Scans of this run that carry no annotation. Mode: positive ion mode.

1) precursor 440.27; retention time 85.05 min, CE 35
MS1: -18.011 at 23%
160.9582 ... 4025
211.0530 ... 4926
237.2997 ... 7065
299.1718 ... 2590
383.3504 ... 2842
399.0356 ... 5976
405.2505 ... 9999
421.4615 ... 3537
422.4117 ... 8798
424.2407 ... 4594

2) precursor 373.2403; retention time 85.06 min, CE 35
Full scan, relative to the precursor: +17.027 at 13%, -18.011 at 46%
160.9328 ... 2939
201.2422 ... 899
227.1237 ... 1122
265.2881 ... 2162
281.3423 ... 737
306.0195 ... 792
311.3373 ... 1699
341.6925 ... 1272
355.3133 ... 9999
363.9947 ... 1329

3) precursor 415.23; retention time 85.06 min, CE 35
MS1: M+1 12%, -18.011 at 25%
187.1042 ... 3869
258.9178 ... 3408
261.2131 ... 2749
285.0981 ... 3496
301.0574 ... 3598
313.0265 ... 3193
327.2169 ... 6630
354.6556 ... 3166
379.3293 ... 6381
397.2993 ... 9999

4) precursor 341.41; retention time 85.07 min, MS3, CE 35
121.1021 ... 2304
130.9401 ... 1452
133.2672 ... 840
148.9779 ... 2345
159.0810 ... 1334
187.0582 ... 2602
233.2692 ... 1752
247.2591 ... 1038
251.3299 ... 1610
323.2653 ... 9999

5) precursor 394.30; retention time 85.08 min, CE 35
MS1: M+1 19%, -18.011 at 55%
259.1244 ... 1544
286.0827 ... 1266
327.1585 ... 3918
341.7660 ... 2898
345.0953 ... 9999
348.8959 ... 825
351.8517 ... 1869
356.3380 ... 1754
358.1948 ... 1131
377.3673 ... 4201

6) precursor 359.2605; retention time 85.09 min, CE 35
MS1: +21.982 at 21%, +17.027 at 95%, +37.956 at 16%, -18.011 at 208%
186.9529 ... 303
247.2538 ... 480
341.2529 ... 9999

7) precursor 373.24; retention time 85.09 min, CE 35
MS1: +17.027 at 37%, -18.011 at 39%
114.9723 ... 660
142.9565 ... 1254
160.9344 ... 1489
196.8763 ... 772
263.2187 ... 649
279.2884 ... 1577
281.2582 ... 3862
337.2719 ... 914
355.3659 ... 9999
356.2628 ... 788

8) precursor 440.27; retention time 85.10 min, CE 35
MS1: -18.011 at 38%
222.8547 ... 5712
356.2959 ... 4382
389.1969 ... 5361
391.3193 ... 4421
394.1005 ... 4668
405.1607 ... 9999
408.9297 ... 4323
421.4253 ... 5444
422.1453 ... 7504
422.8324 ... 5229

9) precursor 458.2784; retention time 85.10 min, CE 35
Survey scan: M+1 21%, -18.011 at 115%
189.8609 ... 1465
201.0687 ... 2649
352.2837 ... 2210
371.1815 ... 1727
386.1946 ... 1257
409.1056 ... 1673
412.3483 ... 3672
438.8141 ... 1535
440.3457 ... 9999
449.8839 ... 1997

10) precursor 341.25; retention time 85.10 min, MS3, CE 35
121.0081 ... 1710
123.1027 ... 1268
144.8718 ... 847
159.0280 ... 687
187.2227 ... 1080
233.1406 ... 2306
247.3460 ... 3152
251.3180 ... 4065
295.1537 ... 931
323.3905 ... 9999

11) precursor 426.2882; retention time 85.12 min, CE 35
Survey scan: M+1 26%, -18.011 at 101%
281.1826 ... 905
283.9472 ... 893
339.9216 ... 835
366.0269 ... 1590
367.9439 ... 989
377.2030 ... 658
390.2012 ... 1302
408.3002 ... 9999
409.1612 ... 2263
411.1087 ... 1028

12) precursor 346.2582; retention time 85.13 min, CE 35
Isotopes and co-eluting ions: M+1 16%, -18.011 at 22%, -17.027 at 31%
153.0254 ... 3662
154.9045 ... 4543
279.2797 ... 9999
293.1757 ... 6035
297.0219 ... 6606
310.3325 ... 8583
311.1372 ... 4484
315.1271 ... 4577
327.7528 ... 5341
329.3058 ... 4897

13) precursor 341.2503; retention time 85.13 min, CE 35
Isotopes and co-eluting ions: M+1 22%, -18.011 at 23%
301.3244 ... 330
307.2564 ... 751
325.1902 ... 9999

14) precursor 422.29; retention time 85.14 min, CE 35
168.9835 ... 6699
184.8743 ... 4167
265.1992 ... 8920
305.2168 ... 5659
307.1972 ... 4777
311.3808 ... 9521
353.3080 ... 4126
357.2266 ... 5385
384.9424 ... 9999
390.9631 ... 6240

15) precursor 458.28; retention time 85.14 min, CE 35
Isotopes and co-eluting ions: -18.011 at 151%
205.0070 ... 1371
259.2732 ... 1221
282.0627 ... 2856
369.3835 ... 1981
409.5040 ... 3996
412.8073 ... 6679
413.6930 ... 2428
423.2511 ... 1490
440.2309 ... 9999
441.3343 ... 3105

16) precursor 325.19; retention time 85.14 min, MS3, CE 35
135.2392 ... 715
168.8279 ... 539
177.1106 ... 1011
185.0700 ... 626
199.2406 ... 2629
214.8148 ... 685
247.3210 ... 774
249.5378 ... 627
306.0076 ... 809
307.2305 ... 9999

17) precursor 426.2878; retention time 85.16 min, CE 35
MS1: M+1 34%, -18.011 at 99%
229.0293 ... 549
312.1869 ... 516
324.2876 ... 624
339.9532 ... 673
377.1643 ... 601
381.2429 ... 909
395.2975 ... 610
404.2332 ... 505
408.0874 ... 9999
408.7812 ... 657

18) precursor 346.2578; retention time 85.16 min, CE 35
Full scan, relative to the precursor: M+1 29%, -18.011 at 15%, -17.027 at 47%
131.8934 ... 1839
252.8861 ... 1809
279.2925 ... 3859
283.1656 ... 4338
293.2176 ... 3091
310.1252 ... 7299
314.8132 ... 2002
327.7771 ... 3811
328.3822 ... 6332
329.1616 ... 9999

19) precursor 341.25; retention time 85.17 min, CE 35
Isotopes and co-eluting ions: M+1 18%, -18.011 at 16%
252.9703 ... 394
301.2068 ... 363
307.2026 ... 1104
325.2648 ... 9999

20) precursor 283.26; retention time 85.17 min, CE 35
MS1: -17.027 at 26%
95.1021 ... 554
122.9168 ... 648
151.0811 ... 566
177.1348 ... 922
195.0102 ... 536
225.0057 ... 813
237.1151 ... 548
247.2903 ... 3601
265.2884 ... 9999
273.9844 ... 687

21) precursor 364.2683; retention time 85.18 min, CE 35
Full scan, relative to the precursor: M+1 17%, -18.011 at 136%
121.1298 ... 2966
139.0010 ... 3545
177.0490 ... 2499
202.9763 ... 4323
264.9789 ... 2502
294.9913 ... 2420
305.2162 ... 9555
346.3647 ... 9999
347.1246 ... 9198
355.3604 ... 2888

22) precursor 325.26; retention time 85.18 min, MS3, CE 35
169.0256 ... 1113
171.1656 ... 1135
179.2995 ... 464
184.9627 ... 431
247.2970 ... 1185
249.3851 ... 635
255.3546 ... 1395
269.1742 ... 395
289.3182 ... 724
307.2604 ... 9999

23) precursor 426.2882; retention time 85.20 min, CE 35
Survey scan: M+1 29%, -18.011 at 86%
207.9100 ... 1257
216.1628 ... 1176
272.1398 ... 906
298.9346 ... 819
317.8582 ... 2253
339.0587 ... 610
368.2024 ... 904
390.8448 ... 1622
408.3495 ... 9999
411.4577 ... 1407

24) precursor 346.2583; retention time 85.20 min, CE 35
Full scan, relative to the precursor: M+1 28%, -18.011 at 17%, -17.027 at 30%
203.2608 ... 1924
209.1705 ... 1858
214.9947 ... 2810
251.2005 ... 3469
275.3380 ... 2583
279.1535 ... 2785
297.1840 ... 1627
310.1320 ... 2065
327.7033 ... 5956
328.7581 ... 9999

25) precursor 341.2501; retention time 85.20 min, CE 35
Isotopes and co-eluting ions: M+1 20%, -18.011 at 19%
307.2701 ... 1305
325.3011 ... 9999

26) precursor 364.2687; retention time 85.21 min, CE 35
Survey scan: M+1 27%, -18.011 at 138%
140.9647 ... 2575
252.1685 ... 1640
259.0997 ... 1680
279.0399 ... 2531
305.2309 ... 4155
307.1357 ... 2695
328.9371 ... 3884
346.1655 ... 3452
347.0746 ... 9999
355.3525 ... 5854

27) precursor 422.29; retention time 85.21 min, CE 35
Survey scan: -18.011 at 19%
154.8936 ... 3452
239.2638 ... 2654
265.0124 ... 9379
321.9346 ... 2036
337.3763 ... 7934
368.1641 ... 2590
369.1150 ... 2395
373.0775 ... 9999
387.3422 ... 1886
404.1946 ... 9955

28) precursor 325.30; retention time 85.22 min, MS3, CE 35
117.1701 ... 516
144.9726 ... 545
169.0710 ... 839
171.1061 ... 1605
185.0116 ... 982
227.2392 ... 527
245.2148 ... 1104
247.1667 ... 1963
291.3036 ... 474
307.3044 ... 9999

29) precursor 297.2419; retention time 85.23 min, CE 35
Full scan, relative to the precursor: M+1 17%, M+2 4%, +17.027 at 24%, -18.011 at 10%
183.1060 ... 405
197.1104 ... 417
239.2325 ... 1247
261.1912 ... 580
279.2570 ... 9999

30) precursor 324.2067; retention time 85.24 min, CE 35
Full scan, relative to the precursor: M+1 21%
268.1831 ... 9999

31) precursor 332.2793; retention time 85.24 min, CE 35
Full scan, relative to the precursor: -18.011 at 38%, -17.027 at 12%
136.8404 ... 2885
211.0757 ... 7040
225.2188 ... 4165
237.0870 ... 8070
254.9584 ... 4614
261.2311 ... 4350
265.1116 ... 3933
279.2660 ... 4011
283.2491 ... 2868
315.1528 ... 9999

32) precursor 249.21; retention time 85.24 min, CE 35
100.9403 ... 618
114.9076 ... 2690
117.0125 ... 1946
172.9578 ... 9999
174.9604 ... 355
207.2477 ... 565
213.0178 ... 469
231.2474 ... 2053

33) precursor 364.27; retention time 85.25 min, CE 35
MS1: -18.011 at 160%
185.2090 ... 1609
197.0361 ... 1423
203.1952 ... 1422
215.0568 ... 2208
297.2494 ... 1788
305.0757 ... 4045
320.8744 ... 1398
346.2462 ... 3752
347.1518 ... 9999
355.1357 ... 4350

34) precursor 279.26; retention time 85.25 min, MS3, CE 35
109.0058 ... 1632
169.0952 ... 3205
183.1165 ... 3086
203.0247 ... 3891
207.1590 ... 2235
221.3386 ... 3474
233.2323 ... 2304
237.2639 ... 4040
243.1413 ... 9403
261.2437 ... 9999

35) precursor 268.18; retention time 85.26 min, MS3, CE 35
212.1174 ... 9999
252.1981 ... 862

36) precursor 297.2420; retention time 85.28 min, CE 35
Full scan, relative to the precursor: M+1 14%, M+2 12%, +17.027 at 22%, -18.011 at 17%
183.0518 ... 300
197.0578 ... 684
211.2375 ... 549
237.1616 ... 341
239.1137 ... 646
251.2137 ... 385
252.9697 ... 301
279.2478 ... 9999

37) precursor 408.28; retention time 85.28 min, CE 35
134.9835 ... 1268
225.0180 ... 1889
245.2885 ... 1485
323.3528 ... 5742
341.2700 ... 9999
358.9638 ... 2275
372.7622 ... 2081
376.9299 ... 1232
390.2687 ... 7778
391.1783 ... 3693

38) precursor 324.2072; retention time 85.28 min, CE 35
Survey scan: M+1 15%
212.0641 ... 452
268.2137 ... 9999

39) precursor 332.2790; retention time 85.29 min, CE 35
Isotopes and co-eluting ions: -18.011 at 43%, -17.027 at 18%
113.1253 ... 2780
183.1855 ... 3801
197.1691 ... 3974
211.0851 ... 4433
253.1092 ... 9999
271.1790 ... 3681
273.8735 ... 3693
279.1143 ... 7831
283.2565 ... 2661
301.0063 ... 6806

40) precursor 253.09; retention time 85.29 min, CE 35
94.9633 ... 3747
103.0624 ... 3008
121.0549 ... 4231
151.0744 ... 3691
155.1202 ... 3989
176.9309 ... 3857
195.0856 ... 4553
217.2173 ... 9999
225.2763 ... 2785
239.2337 ... 3767

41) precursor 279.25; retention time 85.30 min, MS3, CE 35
107.1902 ... 976
146.9049 ... 1586
161.0145 ... 1842
169.1152 ... 2556
183.0652 ... 3115
207.3512 ... 974
221.2076 ... 4768
237.2912 ... 1279
243.2350 ... 5454
261.2473 ... 9999

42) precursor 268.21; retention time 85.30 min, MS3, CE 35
212.1483 ... 9999
252.2367 ... 625

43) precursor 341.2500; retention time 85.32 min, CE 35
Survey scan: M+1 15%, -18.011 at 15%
135.1292 ... 443
231.1218 ... 305
247.2338 ... 903
305.2268 ... 341
323.3781 ... 9999

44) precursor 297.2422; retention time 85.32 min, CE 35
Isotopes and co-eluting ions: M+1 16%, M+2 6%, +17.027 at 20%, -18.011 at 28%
197.0547 ... 1042
237.1905 ... 389
239.1938 ... 1297
261.2670 ... 556
279.2218 ... 9999

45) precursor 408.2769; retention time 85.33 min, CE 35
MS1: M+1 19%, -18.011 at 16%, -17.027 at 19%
175.0507 ... 1045
183.1016 ... 1311
193.9188 ... 975
209.0044 ... 1595
265.1707 ... 3278
341.2841 ... 6196
355.1323 ... 1363
377.3600 ... 1354
390.3993 ... 9999
391.2295 ... 1806

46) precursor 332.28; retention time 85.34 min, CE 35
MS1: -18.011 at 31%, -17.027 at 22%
161.0764 ... 1063
197.2039 ... 1014
217.0007 ... 1568
225.1495 ... 1100
237.1231 ... 1009
240.2111 ... 2021
279.2960 ... 5820
282.8484 ... 1825
314.3010 ... 9999
315.0978 ... 7851

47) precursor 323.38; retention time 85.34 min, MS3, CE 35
147.1093 ... 721
169.0235 ... 1345
182.9923 ... 3222
195.2146 ... 800
197.1505 ... 1705
245.2629 ... 2746
247.3473 ... 1279
287.2965 ... 1617
295.1219 ... 1346
305.2290 ... 9999

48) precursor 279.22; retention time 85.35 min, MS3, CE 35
144.9871 ... 1888
147.1247 ... 3261
158.9422 ... 1889
176.9612 ... 1756
203.1993 ... 1723
221.1481 ... 3730
237.1804 ... 2485
243.1676 ... 3469
251.2912 ... 3293
261.3120 ... 9999

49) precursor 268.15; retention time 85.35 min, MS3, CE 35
212.0432 ... 9999
252.1745 ... 552

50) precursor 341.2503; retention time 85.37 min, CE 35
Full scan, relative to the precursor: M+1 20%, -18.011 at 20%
135.0876 ... 450
247.2101 ... 630
323.2562 ... 9999

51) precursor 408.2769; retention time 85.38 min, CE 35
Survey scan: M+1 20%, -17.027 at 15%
192.9927 ... 1782
255.1353 ... 6576
299.3083 ... 2142
323.3488 ... 4970
337.3744 ... 1454
341.2384 ... 5546
355.2178 ... 3506
373.0978 ... 3315
390.3775 ... 9999
391.3283 ... 5981

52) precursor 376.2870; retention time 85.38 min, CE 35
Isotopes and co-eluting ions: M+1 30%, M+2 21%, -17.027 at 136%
132.9719 ... 565
153.1506 ... 871
239.0829 ... 785
262.3198 ... 998
293.1136 ... 1138
327.2799 ... 954
338.1725 ... 597
340.7140 ... 764
341.3484 ... 9999
358.9612 ... 6132

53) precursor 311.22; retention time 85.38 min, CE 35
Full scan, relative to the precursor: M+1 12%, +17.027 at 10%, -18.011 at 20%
197.0213 ... 400
251.0850 ... 426
253.1011 ... 446
275.2625 ... 909
282.8544 ... 364
293.2566 ... 9999

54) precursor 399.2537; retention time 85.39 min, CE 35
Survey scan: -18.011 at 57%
213.0172 ... 2281
255.2089 ... 1257
269.2218 ... 3552
283.3248 ... 1246
297.1760 ... 2756
305.1454 ... 1263
311.2062 ... 4497
363.3689 ... 1950
371.2983 ... 1350
381.3756 ... 9999

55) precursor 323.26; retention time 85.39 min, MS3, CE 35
168.9014 ... 1057
183.0843 ... 4399
197.0652 ... 3418
221.0714 ... 948
244.9828 ... 4489
247.2900 ... 2612
259.3060 ... 1802
287.1697 ... 1594
295.3418 ... 1771
305.3026 ... 9999

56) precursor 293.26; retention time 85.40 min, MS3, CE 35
123.0388 ... 720
161.1246 ... 1517
167.0600 ... 711
196.9373 ... 599
209.1104 ... 1515
219.4574 ... 864
221.1605 ... 643
223.4095 ... 1076
235.1588 ... 3730
275.2400 ... 9999

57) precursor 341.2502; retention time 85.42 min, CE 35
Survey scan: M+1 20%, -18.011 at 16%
247.2776 ... 495
305.1982 ... 466
323.2962 ... 9999

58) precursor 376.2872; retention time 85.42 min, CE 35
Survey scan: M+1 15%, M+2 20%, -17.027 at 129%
156.9302 ... 913
189.0934 ... 1285
230.9805 ... 437
233.1330 ... 467
244.1533 ... 1655
288.8388 ... 602
327.4083 ... 3484
341.2277 ... 9999
345.2397 ... 655
359.0852 ... 8520

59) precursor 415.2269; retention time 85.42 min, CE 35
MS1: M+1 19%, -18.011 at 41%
175.2191 ... 1411
229.2431 ... 1639
248.2024 ... 994
282.9722 ... 2455
355.3231 ... 1935
358.7875 ... 2724
368.1238 ... 1155
384.2995 ... 2715
397.4534 ... 9999
398.3646 ... 1307

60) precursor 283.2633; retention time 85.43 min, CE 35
100.9447 ... 516
122.9722 ... 640
134.9270 ... 689
149.0921 ... 698
165.1361 ... 608
211.0581 ... 480
224.9443 ... 1308
241.0937 ... 496
265.1625 ... 9999
274.1677 ... 467

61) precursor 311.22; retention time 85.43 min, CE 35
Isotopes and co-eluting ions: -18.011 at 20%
211.0951 ... 616
213.2273 ... 431
221.0662 ... 389
253.2993 ... 829
275.2908 ... 920
293.2555 ... 9999

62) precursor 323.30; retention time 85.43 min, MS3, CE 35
169.1169 ... 3635
182.9916 ... 2500
197.0467 ... 3073
205.2124 ... 1202
245.1459 ... 2186
247.1913 ... 2192
287.2570 ... 1461
295.3900 ... 1466
303.3243 ... 1339
305.3594 ... 9999

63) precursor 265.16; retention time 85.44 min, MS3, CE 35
92.8436 ... 371
95.2033 ... 791
109.1082 ... 568
152.9305 ... 1445
154.2473 ... 877
168.6637 ... 820
169.4089 ... 1456
198.9755 ... 374
211.3694 ... 595
247.2088 ... 9999

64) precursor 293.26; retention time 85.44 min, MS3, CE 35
123.0382 ... 1130
182.9215 ... 1640
208.8916 ... 2231
227.2093 ... 1337
235.0014 ... 5825
237.0811 ... 3708
249.2363 ... 5307
251.2137 ... 5117
265.0215 ... 2588
275.3649 ... 9999

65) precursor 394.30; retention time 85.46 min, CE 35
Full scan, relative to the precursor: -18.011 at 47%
115.0408 ... 596
193.2240 ... 923
260.1777 ... 483
271.1656 ... 518
341.2553 ... 8900
348.8058 ... 2678
376.1610 ... 9999

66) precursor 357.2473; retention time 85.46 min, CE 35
122.9110 ... 839
156.1419 ... 613
170.9679 ... 574
213.0261 ... 1269
229.2292 ... 610
251.1435 ... 1604
259.2670 ... 765
265.2357 ... 1231
341.3642 ... 9999

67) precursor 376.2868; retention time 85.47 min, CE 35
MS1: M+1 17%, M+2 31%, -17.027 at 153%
241.1009 ... 972
245.2823 ... 806
326.7854 ... 2719
331.1515 ... 1153
334.9092 ... 810
341.1704 ... 9999
345.3491 ... 1500
358.1361 ... 3845
358.8316 ... 9320
367.2515 ... 943

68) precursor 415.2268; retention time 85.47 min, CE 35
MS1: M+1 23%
231.0250 ... 2278
257.0227 ... 2888
258.2577 ... 1521
285.1426 ... 2406
361.2820 ... 3613
369.3156 ... 1505
378.8492 ... 2517
381.3181 ... 2226
384.2301 ... 2101
397.2345 ... 9999

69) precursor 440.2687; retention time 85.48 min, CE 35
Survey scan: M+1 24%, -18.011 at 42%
169.1944 ... 6703
286.2773 ... 3886
299.2301 ... 3056
311.2279 ... 3469
345.8445 ... 4719
386.9336 ... 3884
399.2431 ... 3840
404.0031 ... 6118
405.0180 ... 4914
422.2613 ... 9999

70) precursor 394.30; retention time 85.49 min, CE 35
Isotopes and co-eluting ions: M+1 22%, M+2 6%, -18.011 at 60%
212.9807 ... 768
253.0720 ... 2221
262.0549 ... 999
271.2140 ... 1601
296.2811 ... 695
341.3798 ... 7177
349.2235 ... 770
367.0034 ... 1350
376.3618 ... 9999
377.2214 ... 4643

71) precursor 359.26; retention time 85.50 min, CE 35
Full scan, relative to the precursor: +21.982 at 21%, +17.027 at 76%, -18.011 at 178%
251.1415 ... 2142
265.1837 ... 1274
323.1305 ... 698
340.2466 ... 303
341.2320 ... 9999

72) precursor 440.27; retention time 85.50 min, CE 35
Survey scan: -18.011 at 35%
179.2111 ... 2076
181.0552 ... 1428
217.2323 ... 1337
373.3903 ... 1097
386.8047 ... 1835
404.3570 ... 2381
412.7497 ... 1826
421.4316 ... 3217
422.3129 ... 9999
423.3113 ... 1315

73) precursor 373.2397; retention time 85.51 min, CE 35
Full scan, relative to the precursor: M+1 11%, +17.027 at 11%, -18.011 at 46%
189.0204 ... 1173
279.1777 ... 3486
281.1243 ... 7065
300.2797 ... 1350
310.1055 ... 1111
329.0103 ... 947
337.3046 ... 2971
354.8027 ... 6962
355.4073 ... 9999
363.6847 ... 1608

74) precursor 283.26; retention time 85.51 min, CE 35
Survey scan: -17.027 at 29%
149.0858 ... 773
151.0390 ... 451
163.1373 ... 375
181.2211 ... 352
182.9381 ... 371
223.2068 ... 745
225.0697 ... 1145
236.8801 ... 598
247.2610 ... 2003
265.2242 ... 9999

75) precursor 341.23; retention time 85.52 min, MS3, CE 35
121.0734 ... 1564
124.9567 ... 1368
132.9082 ... 1814
135.1221 ... 2707
161.0542 ... 2539
173.1638 ... 2370
233.3192 ... 2091
247.5500 ... 5688
251.3799 ... 5786
323.2888 ... 9999

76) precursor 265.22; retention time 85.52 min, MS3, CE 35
129.1540 ... 927
154.9001 ... 1438
165.0747 ... 3784
182.9728 ... 2418
218.9904 ... 5004
221.2494 ... 1201
229.2030 ... 2311
236.0713 ... 1244
237.2256 ... 1308
247.1590 ... 9999

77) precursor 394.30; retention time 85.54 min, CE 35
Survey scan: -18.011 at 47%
229.1245 ... 2290
310.8929 ... 2435
323.2067 ... 9999
327.2765 ... 2240
334.8234 ... 1950
341.3322 ... 8861
359.0636 ... 2614
363.3495 ... 4575
376.3356 ... 5278
377.1745 ... 3996

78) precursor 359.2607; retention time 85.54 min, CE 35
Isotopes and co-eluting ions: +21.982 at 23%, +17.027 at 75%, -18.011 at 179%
251.3137 ... 2195
265.2729 ... 1027
275.1683 ... 444
313.0519 ... 612
313.8167 ... 335
328.1770 ... 382
340.2416 ... 388
341.3164 ... 9999
352.3135 ... 457

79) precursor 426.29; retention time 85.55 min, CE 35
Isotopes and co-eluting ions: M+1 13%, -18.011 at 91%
139.0598 ... 865
298.1536 ... 1014
335.3772 ... 705
364.3491 ... 850
366.1909 ... 951
395.1732 ... 2320
397.1848 ... 849
408.1396 ... 9999
409.4661 ... 1892
410.9474 ... 1822

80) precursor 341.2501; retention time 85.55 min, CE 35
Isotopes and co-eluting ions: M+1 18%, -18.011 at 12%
123.0144 ... 495
247.2026 ... 576
271.3118 ... 317
273.0223 ... 704
294.0341 ... 614
307.3427 ... 375
325.3183 ... 9999

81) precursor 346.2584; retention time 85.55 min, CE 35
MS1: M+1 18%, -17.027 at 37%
234.9550 ... 1329
250.7461 ... 2568
253.2017 ... 1333
275.0680 ... 1608
279.2032 ... 5170
310.3233 ... 3479
311.1936 ... 1557
315.0028 ... 1468
328.1498 ... 9999
329.2020 ... 7236

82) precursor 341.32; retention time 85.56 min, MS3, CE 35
135.1202 ... 2077
145.0480 ... 1551
159.2825 ... 1590
173.1423 ... 1730
186.9617 ... 1566
233.1866 ... 3715
245.4311 ... 1633
247.1248 ... 1352
258.5182 ... 4990
323.3661 ... 9999

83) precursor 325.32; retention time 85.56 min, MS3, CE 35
118.7576 ... 521
122.9341 ... 746
130.9274 ... 472
169.1145 ... 736
207.2659 ... 1415
245.3828 ... 508
247.3677 ... 2123
249.3430 ... 1406
269.1960 ... 944
307.2940 ... 9999

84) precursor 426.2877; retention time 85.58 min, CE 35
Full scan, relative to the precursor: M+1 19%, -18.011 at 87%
245.2264 ... 601
281.1295 ... 1263
313.1483 ... 684
331.9243 ... 760
339.1755 ... 842
352.1175 ... 1239
380.0847 ... 634
408.1412 ... 9999
409.1019 ... 1531
411.1269 ... 966

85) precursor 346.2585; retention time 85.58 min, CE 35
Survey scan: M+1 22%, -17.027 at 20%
183.2151 ... 1761
251.1399 ... 1579
269.1123 ... 2013
279.2969 ... 1542
297.2589 ... 1514
304.9565 ... 1388
311.0362 ... 1694
315.1041 ... 2671
328.1911 ... 9999
329.0194 ... 7773

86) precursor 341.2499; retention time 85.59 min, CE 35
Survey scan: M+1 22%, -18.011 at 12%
123.1173 ... 879
135.9273 ... 543
247.2253 ... 923
249.1908 ... 742
280.2487 ... 802
294.0654 ... 1512
300.1580 ... 535
312.2116 ... 555
324.7600 ... 9999
334.3452 ... 591

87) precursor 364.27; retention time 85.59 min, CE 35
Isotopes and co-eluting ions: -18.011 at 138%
121.0423 ... 2021
123.0613 ... 1493
243.2193 ... 1175
278.1586 ... 1110
304.7405 ... 2780
310.2947 ... 894
312.3521 ... 1926
328.7070 ... 1965
346.1461 ... 5263
347.1613 ... 9999

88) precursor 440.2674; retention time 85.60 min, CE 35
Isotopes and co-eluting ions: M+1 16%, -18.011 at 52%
141.0212 ... 2331
227.2070 ... 2273
242.9928 ... 2246
295.1692 ... 2602
370.1473 ... 4448
411.9580 ... 3071
421.6544 ... 9999
422.4112 ... 9516
423.3313 ... 2473
424.3250 ... 4130

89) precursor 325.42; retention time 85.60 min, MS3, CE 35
97.2668 ... 804
105.0739 ... 979
129.0259 ... 665
165.1327 ... 1216
191.1942 ... 720
195.2986 ... 910
199.0397 ... 1178
247.2882 ... 2396
249.4274 ... 2267
307.3810 ... 9999

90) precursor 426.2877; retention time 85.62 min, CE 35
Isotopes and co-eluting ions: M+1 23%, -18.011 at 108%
247.9324 ... 627
281.3273 ... 597
336.3678 ... 1018
338.8299 ... 777
368.1379 ... 758
381.1907 ... 953
390.0847 ... 1163
391.1775 ... 1220
408.2661 ... 9999
424.6532 ... 686

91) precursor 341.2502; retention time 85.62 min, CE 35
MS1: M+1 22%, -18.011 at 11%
175.0291 ... 460
247.2553 ... 405
307.3536 ... 348
325.3401 ... 9999

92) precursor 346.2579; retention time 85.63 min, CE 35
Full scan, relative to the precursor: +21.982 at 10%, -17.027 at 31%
196.9286 ... 2292
210.8918 ... 2235
261.1750 ... 1629
279.3126 ... 5981
293.2632 ... 3982
297.1747 ... 2157
302.3328 ... 1731
318.1454 ... 1736
328.2437 ... 8676
329.1390 ... 9999

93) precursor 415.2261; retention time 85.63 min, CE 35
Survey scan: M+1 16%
132.9745 ... 3051
201.0644 ... 2003
227.8625 ... 2702
234.0582 ... 9999
264.3074 ... 4458
313.0665 ... 6913
323.3035 ... 3603
380.2713 ... 5073
383.3954 ... 3093

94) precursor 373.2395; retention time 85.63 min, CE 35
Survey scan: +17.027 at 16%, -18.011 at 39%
145.1756 ... 789
169.0977 ... 734
253.0156 ... 2003
256.2618 ... 858
265.2647 ... 1045
279.2094 ... 1926
281.3281 ... 4421
282.7709 ... 1637
337.3356 ... 930
355.2786 ... 9999

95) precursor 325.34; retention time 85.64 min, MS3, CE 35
136.9346 ... 565
169.1859 ... 1167
171.0631 ... 1117
183.0817 ... 723
185.0976 ... 1202
205.1371 ... 571
247.0508 ... 2658
265.2432 ... 517
289.2397 ... 452
307.3143 ... 9999

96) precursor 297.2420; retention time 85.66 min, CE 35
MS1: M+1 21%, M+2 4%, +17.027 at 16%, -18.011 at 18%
196.8117 ... 654
233.2182 ... 453
237.2603 ... 330
239.0567 ... 1257
279.1676 ... 9999

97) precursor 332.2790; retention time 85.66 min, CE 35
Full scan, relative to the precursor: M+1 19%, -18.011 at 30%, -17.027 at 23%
97.8817 ... 1134
208.8437 ... 2290
211.1887 ... 2447
250.2149 ... 1412
261.2990 ... 1634
297.0424 ... 902
300.9554 ... 2622
314.3479 ... 9999
315.2445 ... 4919
324.1568 ... 1590

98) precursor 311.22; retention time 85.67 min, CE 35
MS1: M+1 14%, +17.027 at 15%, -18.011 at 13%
207.1303 ... 628
213.2169 ... 514
225.2685 ... 696
236.2139 ... 349
253.0837 ... 687
275.2923 ... 1064
283.2686 ... 382
293.1967 ... 9999

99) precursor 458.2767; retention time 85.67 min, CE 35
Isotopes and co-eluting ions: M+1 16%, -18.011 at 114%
335.9914 ... 1032
369.7327 ... 1368
399.1935 ... 1554
409.0525 ... 4982
412.2128 ... 4399
423.3478 ... 1193
427.4227 ... 4521
440.2505 ... 9999
441.2913 ... 2910
449.4231 ... 1394

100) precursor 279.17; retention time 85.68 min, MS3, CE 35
95.0454 ... 1265
123.0971 ... 3537
147.0954 ... 2302
151.1897 ... 1139
168.8180 ... 1999
182.8716 ... 2254
221.0965 ... 4484
237.2227 ... 3139
243.3658 ... 3740
261.1511 ... 9999

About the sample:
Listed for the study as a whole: food metagenome, blank sample
MS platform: LTQ-FT (Thermo Fisher Scientific)
Sample: organism: food metagenome; food: Yogurt
Title: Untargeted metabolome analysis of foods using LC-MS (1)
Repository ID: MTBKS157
